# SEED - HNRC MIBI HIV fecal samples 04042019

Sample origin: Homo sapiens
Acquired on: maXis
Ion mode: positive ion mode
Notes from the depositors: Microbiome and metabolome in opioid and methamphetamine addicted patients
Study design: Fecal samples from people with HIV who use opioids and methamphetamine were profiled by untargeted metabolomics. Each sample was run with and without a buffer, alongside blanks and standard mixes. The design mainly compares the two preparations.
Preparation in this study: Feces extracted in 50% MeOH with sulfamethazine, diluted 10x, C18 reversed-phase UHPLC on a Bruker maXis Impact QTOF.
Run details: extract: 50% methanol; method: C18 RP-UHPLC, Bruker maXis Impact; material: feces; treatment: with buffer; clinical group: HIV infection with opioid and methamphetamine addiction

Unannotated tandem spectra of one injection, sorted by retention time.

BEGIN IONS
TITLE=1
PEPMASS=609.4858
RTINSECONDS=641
149.137 30
327.235 55
606.453 69
607.463 404
609.485 999
END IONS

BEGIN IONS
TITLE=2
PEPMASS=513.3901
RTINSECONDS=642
147.041 999
148.043 37
256.264 39
411.321 135
513.390 816
END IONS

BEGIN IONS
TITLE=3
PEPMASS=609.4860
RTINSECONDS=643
167.058 34
218.035 37
267.001 33
281.051 39
283.259 31
285.013 48
299.062 39
355.069 96
356.069 47
606.440 32
607.473 236
609.485 999
END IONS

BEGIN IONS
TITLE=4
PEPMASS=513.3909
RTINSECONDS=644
147.041 999
148.045 48
283.264 53
411.321 122
513.388 820
END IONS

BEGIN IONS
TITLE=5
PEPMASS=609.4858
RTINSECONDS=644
149.051 41
218.033 32
239.098 60
267.004 50
283.257 35
285.010 119
327.235 33
344.982 56
355.067 183
356.074 61
357.067 64
607.466 179
607.529 100
609.485 999
END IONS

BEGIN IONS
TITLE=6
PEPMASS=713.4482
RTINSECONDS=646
80.949 80
82.947 26
229.161 19
229.197 19
321.261 32
339.269 47
340.270 26
414.301 177
415.300 27
419.253 20
653.510 64
654.516 19
675.488 120
676.496 52
677.500 21
711.472 33
711.567 25
713.445 999
END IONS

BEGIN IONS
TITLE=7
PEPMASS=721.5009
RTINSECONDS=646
301.213 48
419.255 97
675.494 999
676.497 366
677.501 119
719.575 35
END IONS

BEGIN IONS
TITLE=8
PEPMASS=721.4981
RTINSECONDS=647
419.252 140
420.260 36
675.494 999
676.496 438
677.499 114
END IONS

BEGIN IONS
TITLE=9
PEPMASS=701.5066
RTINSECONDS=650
299.065 49
355.066 74
419.253 238
420.254 65
429.087 36
698.416 67
699.578 41
701.506 999
END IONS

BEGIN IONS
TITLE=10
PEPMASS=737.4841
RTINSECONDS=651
80.950 158
82.947 53
317.207 131
419.253 147
420.259 51
653.516 97
654.503 52
669.430 94
675.496 380
676.496 264
677.495 71
679.481 68
679.527 246
680.529 77
701.509 999
702.514 417
703.519 153
737.488 169
END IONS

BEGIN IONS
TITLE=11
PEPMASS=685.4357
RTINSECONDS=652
685.436 999
685.540 10
END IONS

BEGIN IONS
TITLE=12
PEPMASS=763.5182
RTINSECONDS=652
97.077 34
101.073 999
102.074 65
419.270 39
701.509 226
702.509 130
703.524 54
759.579 129
760.491 48
760.576 460
761.468 32
761.579 223
END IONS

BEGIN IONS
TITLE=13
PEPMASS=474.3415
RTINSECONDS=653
208.044 107
209.050 61
210.049 15
471.333 13
472.335 8
474.341 999
END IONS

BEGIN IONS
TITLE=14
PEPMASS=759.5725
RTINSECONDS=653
101.073 585
419.253 63
701.510 285
702.511 140
757.468 970
759.575 999
END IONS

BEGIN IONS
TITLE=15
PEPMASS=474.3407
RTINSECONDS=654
208.044 124
209.051 63
210.051 12
474.341 999
END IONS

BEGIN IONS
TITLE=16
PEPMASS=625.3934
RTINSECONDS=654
475.997 35
477.993 46
540.005 145
558.018 41
622.029 935
623.033 252
625.393 999
END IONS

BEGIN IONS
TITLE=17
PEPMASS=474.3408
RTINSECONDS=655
208.044 138
209.051 65
210.051 9
474.341 999
END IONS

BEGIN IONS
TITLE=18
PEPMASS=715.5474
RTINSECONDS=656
713.444 892
713.578 30
715.547 999
END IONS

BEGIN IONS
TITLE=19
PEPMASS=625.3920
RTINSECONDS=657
393.976 51
476.001 33
477.986 50
540.006 128
558.016 40
622.028 878
623.034 237
625.392 999
END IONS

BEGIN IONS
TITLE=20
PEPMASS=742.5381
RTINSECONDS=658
202.065 10
317.213 20
319.228 11
419.259 30
420.259 11
458.261 13
460.281 175
461.287 60
681.538 11
685.435 11
686.447 9
701.498 17
702.523 12
703.530 12
739.604 12
740.582 11
740.624 9
742.536 999
END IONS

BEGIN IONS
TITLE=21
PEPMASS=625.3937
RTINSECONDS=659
477.991 30
540.006 91
558.016 28
622.030 711
623.034 188
625.392 999
END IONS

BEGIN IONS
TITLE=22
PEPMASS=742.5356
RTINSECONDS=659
317.210 5
460.283 175
461.285 49
462.267 7
462.300 9
701.513 13
739.618 7
740.510 6
740.580 7
742.535 999
END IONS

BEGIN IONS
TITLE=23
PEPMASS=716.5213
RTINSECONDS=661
460.281 216
461.281 55
713.444 633
714.448 316
716.521 999
END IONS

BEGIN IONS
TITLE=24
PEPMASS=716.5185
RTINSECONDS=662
460.280 251
461.284 70
713.444 852
714.449 441
716.519 999
END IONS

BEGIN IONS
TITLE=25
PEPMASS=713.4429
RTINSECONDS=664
460.281 103
461.276 11
642.518 46
643.517 19
711.170 12
711.572 18
713.444 999
END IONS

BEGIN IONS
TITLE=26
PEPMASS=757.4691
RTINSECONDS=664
641.518 32
642.517 20
701.510 66
702.509 19
755.546 20
757.472 999
END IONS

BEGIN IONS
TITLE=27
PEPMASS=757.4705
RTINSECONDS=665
416.309 19
641.509 28
642.497 18
689.509 18
701.496 51
703.512 22
754.583 29
755.589 34
757.474 999
END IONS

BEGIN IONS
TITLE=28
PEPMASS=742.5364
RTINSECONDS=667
460.281 226
461.284 76
615.502 152
616.505 48
701.497 46
703.527 79
740.496 50
742.533 999
END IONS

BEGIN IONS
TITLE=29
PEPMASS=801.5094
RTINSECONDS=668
742.537 126
801.499 999
END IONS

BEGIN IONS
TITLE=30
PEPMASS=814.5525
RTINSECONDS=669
495.268 77
641.520 68
643.527 82
702.505 72
703.519 111
713.451 67
811.579 69
814.550 999
END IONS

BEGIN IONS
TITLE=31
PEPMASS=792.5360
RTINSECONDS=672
581.358 49
625.412 54
627.442 94
641.505 57
713.441 106
714.456 86
755.553 50
757.474 65
789.192 50
792.536 999
END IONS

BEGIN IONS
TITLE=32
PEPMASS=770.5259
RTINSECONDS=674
407.212 39
641.506 59
669.427 67
670.422 43
714.443 47
735.494 54
767.598 49
770.522 999
END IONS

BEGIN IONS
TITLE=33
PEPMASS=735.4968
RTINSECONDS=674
474.343 86
625.392 40
665.507 48
669.419 105
671.427 39
733.569 70
735.501 999
END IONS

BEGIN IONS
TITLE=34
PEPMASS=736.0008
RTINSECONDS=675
474.336 102
577.485 48
669.425 79
733.541 67
736.002 999
END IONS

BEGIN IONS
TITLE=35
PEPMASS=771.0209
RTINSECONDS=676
641.507 62
713.442 110
714.436 91
767.613 57
771.025 999
END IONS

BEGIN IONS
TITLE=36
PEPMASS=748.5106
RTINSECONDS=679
277.220 65
669.415 89
670.423 67
683.511 116
684.507 103
703.526 79
704.529 63
744.830 121
745.176 385
745.509 331
745.849 147
746.184 47
746.517 57
748.507 999
END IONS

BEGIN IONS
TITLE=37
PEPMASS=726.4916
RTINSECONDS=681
233.189 71
669.413 53
685.433 237
686.431 74
723.589 75
726.497 999
END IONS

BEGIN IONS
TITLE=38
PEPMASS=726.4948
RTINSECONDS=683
277.222 88
559.508 65
669.428 161
685.441 281
686.438 176
713.435 80
723.576 83
726.498 999
END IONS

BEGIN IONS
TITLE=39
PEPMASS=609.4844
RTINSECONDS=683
327.228 999
328.233 106
329.235 30
606.445 30
607.521 48
609.482 317
END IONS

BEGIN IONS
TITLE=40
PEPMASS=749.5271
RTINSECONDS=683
90.979 35
329.246 58
419.254 67
583.464 59
610.502 30
669.413 51
681.535 30
683.493 41
684.505 34
703.526 999
704.529 497
705.525 174
745.846 69
END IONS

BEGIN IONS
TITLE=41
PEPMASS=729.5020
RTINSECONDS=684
449.301 54
669.405 47
685.436 151
686.437 108
713.445 52
726.497 510
726.998 479
727.497 122
727.997 106
729.502 999
END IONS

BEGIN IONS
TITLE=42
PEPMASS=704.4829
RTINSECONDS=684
223.064 49
277.219 59
419.260 105
537.336 49
625.404 102
639.535 63
704.482 999
END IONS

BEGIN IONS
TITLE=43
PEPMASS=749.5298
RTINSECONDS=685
419.254 97
703.525 999
704.527 484
705.524 107
END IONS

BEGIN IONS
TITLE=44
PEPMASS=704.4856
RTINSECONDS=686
207.025 64
223.069 66
233.192 65
355.069 91
401.245 63
419.252 213
420.263 86
625.391 113
635.496 94
704.485 999
END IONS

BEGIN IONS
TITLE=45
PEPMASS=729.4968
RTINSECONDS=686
669.420 113
685.431 201
686.426 67
726.490 260
726.997 374
727.497 215
727.995 94
729.504 999
END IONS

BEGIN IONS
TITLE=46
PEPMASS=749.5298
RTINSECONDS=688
419.258 116
669.419 53
703.526 999
704.527 524
705.528 118
746.177 54
747.594 44
END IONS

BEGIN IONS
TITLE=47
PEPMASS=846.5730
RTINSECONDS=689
681.541 189
682.547 61
683.548 34
844.597 39
846.576 999
END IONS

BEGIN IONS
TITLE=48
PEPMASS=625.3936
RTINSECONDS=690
393.969 19
413.977 21
415.973 18
455.986 27
475.993 28
477.991 35
540.009 80
541.016 19
558.016 29
622.028 562
623.031 149
625.392 999
END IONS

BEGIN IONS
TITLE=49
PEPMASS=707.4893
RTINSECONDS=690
341.218 61
419.250 56
625.388 66
704.534 149
704.985 78
705.486 194
705.571 67
707.487 999
END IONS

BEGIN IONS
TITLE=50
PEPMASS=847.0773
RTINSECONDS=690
681.543 152
682.543 62
713.446 31
801.495 29
845.527 306
847.077 999
END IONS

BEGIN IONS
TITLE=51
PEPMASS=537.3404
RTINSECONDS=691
256.270 10
281.297 31
282.281 179
283.283 36
299.305 43
300.307 18
303.146 6
425.217 7
534.498 6
537.341 999
END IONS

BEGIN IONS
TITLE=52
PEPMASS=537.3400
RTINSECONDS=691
142.059 8
199.094 11
281.299 45
282.281 169
283.282 42
299.305 32
300.309 10
535.295 6
535.335 7
537.340 999
END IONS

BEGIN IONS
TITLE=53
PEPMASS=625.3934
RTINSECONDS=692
393.976 21
413.981 23
475.996 25
477.991 22
540.007 70
558.020 31
622.030 601
623.033 155
625.392 999
END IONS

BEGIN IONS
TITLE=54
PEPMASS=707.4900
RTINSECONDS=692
133.089 58
356.076 61
625.387 109
643.508 55
643.544 67
704.476 128
704.971 57
707.488 999
END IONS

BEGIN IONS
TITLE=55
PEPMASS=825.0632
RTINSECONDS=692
277.217 26
703.519 21
757.469 25
822.074 26
822.593 24
823.549 22
825.064 999
END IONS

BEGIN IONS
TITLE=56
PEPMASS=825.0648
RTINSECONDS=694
233.194 34
757.466 54
825.060 999
END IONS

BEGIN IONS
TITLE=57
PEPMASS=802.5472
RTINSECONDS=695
233.192 23
277.215 16
495.264 18
581.366 19
625.365 14
669.424 28
713.447 26
757.465 21
802.548 999
END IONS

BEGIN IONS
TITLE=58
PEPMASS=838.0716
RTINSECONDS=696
581.370 22
669.404 29
757.473 46
758.482 31
802.559 44
803.049 39
834.601 26
835.097 23
838.072 999
END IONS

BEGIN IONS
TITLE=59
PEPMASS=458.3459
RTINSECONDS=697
94.072 7
123.104 12
303.161 10
443.324 10
456.327 10
458.346 999
END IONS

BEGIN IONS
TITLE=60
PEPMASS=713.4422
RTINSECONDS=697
474.351 22
475.342 15
500.290 17
643.525 48
711.161 13
711.528 12
713.444 999
END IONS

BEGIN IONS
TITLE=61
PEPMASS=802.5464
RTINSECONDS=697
233.189 29
451.233 20
495.251 23
625.386 23
799.624 19
802.546 999
END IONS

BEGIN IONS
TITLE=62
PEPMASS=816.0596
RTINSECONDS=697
277.221 19
363.181 16
407.205 21
451.238 16
625.401 17
669.416 21
713.443 13
757.504 14
780.532 26
781.049 20
781.540 14
801.495 20
802.513 12
813.577 19
814.044 16
816.057 999
END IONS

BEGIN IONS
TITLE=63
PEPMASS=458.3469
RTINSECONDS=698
123.107 11
303.166 9
443.326 8
458.346 999
END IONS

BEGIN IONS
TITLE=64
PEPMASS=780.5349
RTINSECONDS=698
233.190 11
277.215 25
625.397 15
643.522 20
669.431 11
713.439 38
714.453 23
757.472 15
780.535 999
END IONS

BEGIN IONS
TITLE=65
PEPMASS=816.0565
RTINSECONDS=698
233.192 24
277.218 23
758.479 17
780.531 84
781.047 40
781.527 24
813.560 14
813.608 16
814.101 18
816.058 999
END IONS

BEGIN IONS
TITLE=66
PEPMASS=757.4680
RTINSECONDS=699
581.362 29
617.516 26
669.415 29
670.416 27
755.547 49
757.474 999
END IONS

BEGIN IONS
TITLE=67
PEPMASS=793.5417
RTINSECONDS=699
233.193 21
625.392 27
669.430 17
670.425 22
713.444 54
714.462 22
715.464 13
757.456 26
793.544 999
END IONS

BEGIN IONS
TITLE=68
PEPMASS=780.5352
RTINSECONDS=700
495.260 19
617.521 15
643.527 31
670.420 18
713.440 28
714.443 19
757.473 12
778.546 13
780.537 999
END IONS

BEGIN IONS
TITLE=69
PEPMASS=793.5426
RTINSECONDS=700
233.191 22
277.220 25
363.180 9
407.210 18
451.227 9
495.254 13
581.363 15
625.388 18
626.395 9
669.417 20
713.446 34
714.451 13
737.477 10
757.466 16
758.521 14
759.017 10
791.570 9
793.543 999
END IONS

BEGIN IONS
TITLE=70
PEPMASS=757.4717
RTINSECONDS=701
233.187 31
277.221 31
321.241 22
407.205 23
451.235 37
495.261 28
581.365 37
625.412 37
669.414 54
670.422 39
757.474 999
END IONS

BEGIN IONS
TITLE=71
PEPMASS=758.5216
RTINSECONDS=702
233.194 14
277.219 10
407.210 9
581.365 14
625.392 28
669.422 20
670.414 10
713.443 30
756.394 9
756.558 12
758.523 999
END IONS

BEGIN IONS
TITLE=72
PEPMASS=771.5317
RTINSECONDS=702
117.095 12
277.219 33
278.224 12
407.211 14
451.225 15
581.363 24
625.388 25
626.396 19
643.537 26
644.530 19
669.414 23
713.436 21
769.042 12
771.530 999
END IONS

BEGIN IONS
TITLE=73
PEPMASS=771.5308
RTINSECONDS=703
233.191 11
277.218 10
581.365 16
625.394 26
626.412 11
643.536 16
669.415 28
670.427 19
713.446 38
714.448 9
736.507 9
757.470 12
769.054 11
771.529 999
END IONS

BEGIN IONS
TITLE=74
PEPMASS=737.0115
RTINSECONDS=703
233.188 34
474.345 49
669.420 72
734.585 25
735.499 35
737.011 999
END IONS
